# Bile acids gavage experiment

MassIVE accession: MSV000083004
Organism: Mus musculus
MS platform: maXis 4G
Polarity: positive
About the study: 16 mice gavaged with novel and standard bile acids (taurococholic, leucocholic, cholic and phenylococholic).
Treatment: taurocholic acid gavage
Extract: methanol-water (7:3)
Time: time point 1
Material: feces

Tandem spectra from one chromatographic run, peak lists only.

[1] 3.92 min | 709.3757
strong (>30%): 709.3820 443.2113
medium (5-30%): 267.1732 116.0738 250.1449 277.1525 398.1897 251.1375 300.1182 151.0774 285.1194 420.2381 325.1114 415.2163

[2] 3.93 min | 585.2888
strong (>30%): 166.0523
medium (5-30%): 585.2914 295.1654 138.0581 167.0567 120.0841 116.0738 541.2633 279.1344 122.0627
weak (<5%): 181.1004 251.1380 263.1401 296.1642

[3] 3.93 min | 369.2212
strong (>30%): 241.1006 84.0864 134.1005 297.0825
medium (5-30%): 269.0957 120.0899 123.0498 353.1474 242.1030 319.1550 187.1479 301.1223 191.0770 226.0483

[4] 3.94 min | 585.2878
strong (>30%): 166.0521
medium (5-30%): 295.1642 585.2925 138.0563 122.0642 120.0860 167.0567 541.2634 116.0739
weak (<5%): 251.1410 277.1549 210.0765 126.0601 542.2740

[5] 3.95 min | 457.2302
strong (>30%): 206.1184 126.0954
medium (5-30%): 107.0529 136.0404 134.0603 309.1797 207.1205 292.1605 149.0598 143.1219 110.0754 144.1071 199.1441 137.0367

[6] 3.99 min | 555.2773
strong (>30%): 136.0419
medium (5-30%): 265.1567 221.1279 555.2814 137.0423 148.0071 249.1248 138.0539 212.1294 511.2398 311.1758 193.0938 222.1371 263.1403

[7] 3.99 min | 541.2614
strong (>30%): 251.1414 541.2618 166.0516 144.1039
medium (5-30%): 252.1405 120.0832 138.0632 273.1217 249.1544 180.1015 205.1318 152.0737 444.2125 110.0753

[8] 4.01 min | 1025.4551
strong (>30%): 651.3577 633.3457 652.3589 597.3270 567.3142 482.2584
medium (5-30%): 500.2735 598.3387 369.1824 634.3583 536.2933 229.1536 387.1861 423.1959

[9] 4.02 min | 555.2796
strong (>30%): 136.0412 265.1540
medium (5-30%): 180.1065 198.0894 212.1312 555.2741 110.0749 282.1346 221.1227 187.1470 246.1125 311.1781 228.0970 266.1852

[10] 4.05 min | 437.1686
strong (>30%): 378.0955
medium (5-30%): 420.1421 379.0984 366.0912 349.0689 421.1439 380.1043 367.0916
weak (<5%): 318.0535 306.0505 348.0836 323.0848 351.0820 346.0663

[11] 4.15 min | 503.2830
strong (>30%): 213.1595
medium (5-30%): 169.1355 120.0839 241.1558 116.0750 263.1395 214.1635 112.1162 197.1315 100.0795 86.1021 127.0897
weak (<5%): 242.1560 126.1316

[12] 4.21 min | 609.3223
strong (>30%): 206.1183 277.1917
medium (5-30%): 458.2595 440.2526 466.2311 441.2525 468.2411 207.1237 467.2424 442.2612 278.1904 459.2647 518.2552 180.1041

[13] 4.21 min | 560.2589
strong (>30%): 560.2625
medium (5-30%): 229.1532 558.2347 305.1890 333.1774 299.1659 180.1017 446.2547 557.2486 192.1020 558.3101 263.1483
weak (<5%): 538.2770 148.0072

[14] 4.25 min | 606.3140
strong (>30%): 206.1178 277.1915 440.2541 458.2645
medium (5-30%): 441.2424 278.1952 207.1220 222.1145 459.2641 236.1260 293.1859 442.2732 234.1085 299.1436

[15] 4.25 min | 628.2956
strong (>30%): 628.2985
weak (<5%): 177.0551 86.1017 398.1986 253.1593 130.0673 474.1596 187.1415 595.2620 277.1919 478.3225 116.0732 482.2472 625.2700

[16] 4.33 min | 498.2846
strong (>30%): 184.0741 126.0260
medium (5-30%): 185.0799 180.1048 120.0852 177.0589 104.1130 145.0281 175.1131 177.1264 171.1227 161.1293 159.1170 462.2880

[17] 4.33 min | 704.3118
strong (>30%): 554.2433 572.2588 555.2478
medium (5-30%): 414.2189 556.2393 463.1857 573.2504 415.2229 126.0259 177.0524 396.2022 137.0648 442.2238 313.1788

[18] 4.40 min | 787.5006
strong (>30%): 787.5099
medium (5-30%): 253.1518 769.5026 397.2516 284.1833 263.1373 472.2742 325.1057 279.1365 137.0624 470.2667 543.6776 86.1047 303.1673

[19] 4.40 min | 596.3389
strong (>30%): 468.2484 345.1785 593.3292 470.2607 594.3337 469.2482 227.1166 346.1816 322.1904
medium (5-30%): 554.2452 471.2675 344.1652 368.2014 340.2043

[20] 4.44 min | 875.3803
strong (>30%): 875.3859
weak (<5%): 147.0457 177.0531 180.1039 244.1447 455.2909 593.3316 615.3045 255.1602 440.2059 209.0818 272.1578 230.1262 353.2374

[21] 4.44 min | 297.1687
strong (>30%): 285.1595 271.1407
medium (5-30%): 136.0794 212.1327 270.1338 125.0844 180.1029 124.0762 164.0699 252.1352 105.0762 225.1395 179.0973 133.1061

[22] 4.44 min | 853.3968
strong (>30%): 323.0887 587.2414 617.2454 439.1825 588.2335 618.2541
medium (5-30%): 440.1900 463.1832 853.4039 589.2476 267.1674 808.0083 559.2493 493.1950

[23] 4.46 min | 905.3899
strong (>30%): 905.3954
weak (<5%): 903.3745 593.3353 511.2852 374.2411 261.1551 344.1664 489.2992 617.2376 482.2206 441.1923 615.3109 594.3321 512.3019

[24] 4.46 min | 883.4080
strong (>30%): 617.2497 323.0912 618.2524
medium (5-30%): 439.1879 589.2528 324.0926 883.4189 267.1682 315.1324 590.2562 493.1953 615.2295 619.2611 440.1913

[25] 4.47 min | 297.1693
strong (>30%): 285.1588 164.0755 225.1368 110.0641 126.0954
medium (5-30%): 283.1431 211.1224 271.1430 166.0862 270.1326 180.1069 124.0800 179.0987 272.1480

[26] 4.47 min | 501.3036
strong (>30%): 245.1660 217.1700 273.1597
medium (5-30%): 134.0995 246.1669 98.1011 132.0826 116.0741 228.0474 229.1521 86.1016 218.1726
weak (<5%): 135.1026 126.0264

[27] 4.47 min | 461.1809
strong (>30%): 120.0849 263.1389 170.1193
medium (5-30%): 116.0736 198.1118 387.0735 461.1775 253.0852 369.0639 344.1700 345.1755 459.2751 121.0859 264.1350

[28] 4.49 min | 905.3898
strong (>30%): 905.3951
medium (5-30%): 903.3746
weak (<5%): 593.3240 483.2308 353.0953 323.0918 207.0698 177.0550 490.3083 115.0926 357.1919 389.2211 591.2789 594.3466

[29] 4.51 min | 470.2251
strong (>30%): 345.1424
medium (5-30%): 180.1040 346.1454 261.1242 228.0465 107.0513 110.0744 318.0386 213.1267 130.0631 251.1481 121.1062 164.0692 354.2682

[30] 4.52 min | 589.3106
strong (>30%): 343.1646 344.1706
medium (5-30%): 468.2455 469.2500
weak (<5%): 466.2262 345.1775 467.2492 177.0567 206.1132 299.1511 275.0722 180.1032

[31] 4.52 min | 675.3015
strong (>30%): 383.1260 180.1030
medium (5-30%): 384.1224 470.2621 673.2761 305.1855 673.1730 423.1688 471.2599 332.1225 673.3431 385.1340 244.1255 207.0661

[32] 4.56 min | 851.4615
strong (>30%): 413.2751 851.4706
medium (5-30%): 282.1794 414.2754 720.3632 412.2066 536.2538 274.1167 439.1888 411.2154 137.0645 721.3721 607.2878 169.0943

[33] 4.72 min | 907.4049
strong (>30%): 907.4097
medium (5-30%): 905.4050
weak (<5%): 641.2382 260.1251 156.1038 304.1813 181.0846 268.1677 195.0932 204.0867 161.0615 167.0741 439.1878 175.1186

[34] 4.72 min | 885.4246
strong (>30%): 267.1696 619.2637
medium (5-30%): 620.2718 885.4317 353.0974 250.1418 268.1738 621.2773 354.1087 177.0525 167.0729 137.0638 251.1488
weak (<5%): 465.1898

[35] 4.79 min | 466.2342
strong (>30%): 225.1585 181.1362 169.1350
medium (5-30%): 124.1153 160.0823 112.0793 144.0511 226.1615 153.1408 279.1686 125.1194 229.1349 182.1381 273.1614

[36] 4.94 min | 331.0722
strong (>30%): 228.0478
medium (5-30%): 229.0529 182.0635 194.0596 105.0752 200.0529 230.0431 107.0531 131.0869 161.1319
weak (<5%): 170.9583 241.0439 157.1107 165.0684

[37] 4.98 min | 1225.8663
strong (>30%): 817.5803 818.5849 373.2719
medium (5-30%): 391.2818 409.2923 819.5880 355.2611 374.2748 392.2848
weak (<5%): 410.2959 820.5883 356.2658

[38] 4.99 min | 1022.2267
strong (>30%): 373.2718 391.2820 817.5816 355.2617
medium (5-30%): 818.5880 374.2750 392.2857 409.2926 356.2655 819.5894 410.2950
weak (<5%): 375.2760 393.2847

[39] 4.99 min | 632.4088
strong (>30%): 431.2730 355.2618 373.2718
medium (5-30%): 356.2670 632.4147 374.2697 432.2794 337.2525 465.2563 391.2826 375.2827 195.1388 449.2876 353.2428

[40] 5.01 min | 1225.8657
strong (>30%): 817.5845 818.5857 373.2719 391.2827
medium (5-30%): 819.5951 409.2951 355.2637 374.2746 392.2838
weak (<5%): 820.5950 410.2946 356.2636 407.2780 817.4745

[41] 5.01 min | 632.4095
strong (>30%): 355.2639 431.2744 373.2742 356.2673
medium (5-30%): 374.2777 159.1197 391.2742 311.2168 337.2487 177.0567 432.2782 531.2990 481.2421 483.2435

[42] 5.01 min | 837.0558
strong (>30%): 431.2745
medium (5-30%): 432.2779 373.2726 426.3181 355.2615 374.2760 391.2847 429.2576
weak (<5%): 449.2827 427.3254 356.2618 632.9138 632.4131

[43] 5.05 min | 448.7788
strong (>30%): 355.2589 447.2425
medium (5-30%): 136.0647 373.2704 429.2259 356.2662 181.1270 255.2091 193.1166 337.2541 391.2810 195.1399 430.2396 173.1341

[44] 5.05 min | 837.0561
strong (>30%): 431.2748
medium (5-30%): 432.2776 373.2713 355.2615 391.2816 426.3208
weak (<5%): 374.2782 632.4089 427.3234 632.9160 449.2854

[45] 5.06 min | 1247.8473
strong (>30%): 431.2751
medium (5-30%): 839.5647 432.2790 840.5640
weak (<5%): 449.2900 433.2853 841.5651 373.2710 391.2844

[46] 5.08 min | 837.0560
strong (>30%): 431.2731
medium (5-30%): 432.2772 373.2711 429.2588 426.3195 391.2825
weak (<5%): 374.2719 355.2595 433.2744 431.2108 430.2651 449.2829 427.3308 472.3015

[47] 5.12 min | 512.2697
strong (>30%): 512.2693 415.2171
medium (5-30%): 369.2112 302.1374 416.2229 259.1796 256.1301 303.1368 138.0566 284.1255 364.2243 220.1452
weak (<5%): 370.2180 301.1479

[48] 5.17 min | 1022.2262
strong (>30%): 391.2822 817.5806 373.2716
medium (5-30%): 392.2840 818.5818 374.2741 355.2617 819.5875 613.2769 393.2903
weak (<5%): 616.2291 614.2810 618.2393 356.2617

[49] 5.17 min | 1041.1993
strong (>30%): 632.4116 632.9180 837.0605 836.5644 837.5535 373.2708 633.4130 391.2814
medium (5-30%): 431.2713 861.5485 618.2387 392.2793 838.5818 633.3190

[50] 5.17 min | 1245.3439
strong (>30%): 839.5654 431.2766 840.5648 426.3198
medium (5-30%): 841.5634 837.5510 432.2781 836.5539 837.0573 817.5722 427.3280 391.2848 818.5919 839.4451

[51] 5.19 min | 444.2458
strong (>30%): 138.0939 251.1754
medium (5-30%): 140.1086 122.0646 207.1492 228.0438 166.0892 139.1019 235.1418 444.2458 141.1124 114.0944 400.2155 255.2062

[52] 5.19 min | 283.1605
strong (>30%): 215.1227 133.1044 206.1151 233.1307 224.1253 193.0392 271.1240 203.0613
medium (5-30%): 107.0931 197.1081 233.0726 105.0751 173.1364 161.1352

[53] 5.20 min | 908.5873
strong (>30%): 464.2799 500.3016
medium (5-30%): 465.2798 482.2954 499.2986 466.2829 501.3044 503.2864 483.2891 480.2739 431.2676 147.0418 175.1508 501.2009

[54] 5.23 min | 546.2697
strong (>30%): 466.3132 305.2092 467.3204
medium (5-30%): 123.0464 407.2434 306.2195 277.2198 85.0344 529.3096 529.3464 544.2659
weak (<5%): 253.1926 408.2440 137.0679

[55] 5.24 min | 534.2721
strong (>30%): 465.2526 447.2470
medium (5-30%): 483.2646 355.2664 429.2357 448.2441 531.3625 337.2540 532.3442 209.1286 531.3218 143.0358 177.0550 511.2664

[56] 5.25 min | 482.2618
strong (>30%): 176.1084 188.1436 289.1900 158.1000
medium (5-30%): 169.1342 86.1011 132.0829 245.1640 160.0783 203.1167 160.1152 177.1096 120.0845 290.1893

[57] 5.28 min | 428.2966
strong (>30%): 428.2996 355.2631
medium (5-30%): 249.1849 356.2696 373.2669 337.2502 159.1197 231.1771 221.1915 351.2120 135.1176 374.2787 137.1023 333.2014

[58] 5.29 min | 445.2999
strong (>30%): 445.3039 427.2451
medium (5-30%): 107.0910 411.2218 149.1365 170.1044 185.1326 428.2502 159.1193 117.0740 151.0759 203.1399 121.1071 244.1753

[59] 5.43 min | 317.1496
strong (>30%): 180.1033 242.0716
medium (5-30%): 224.0569 181.1097 138.0947 206.0508 121.1057 135.1164 134.1016 136.1136 240.0530 303.1663 91.0601 205.1241

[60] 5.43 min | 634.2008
strong (>30%): 536.2341 520.2652 537.2389 180.1040 484.2432
medium (5-30%): 347.1265 365.1445 148.0032 367.1556 454.2096 534.2184 502.2497 539.2520 535.2029
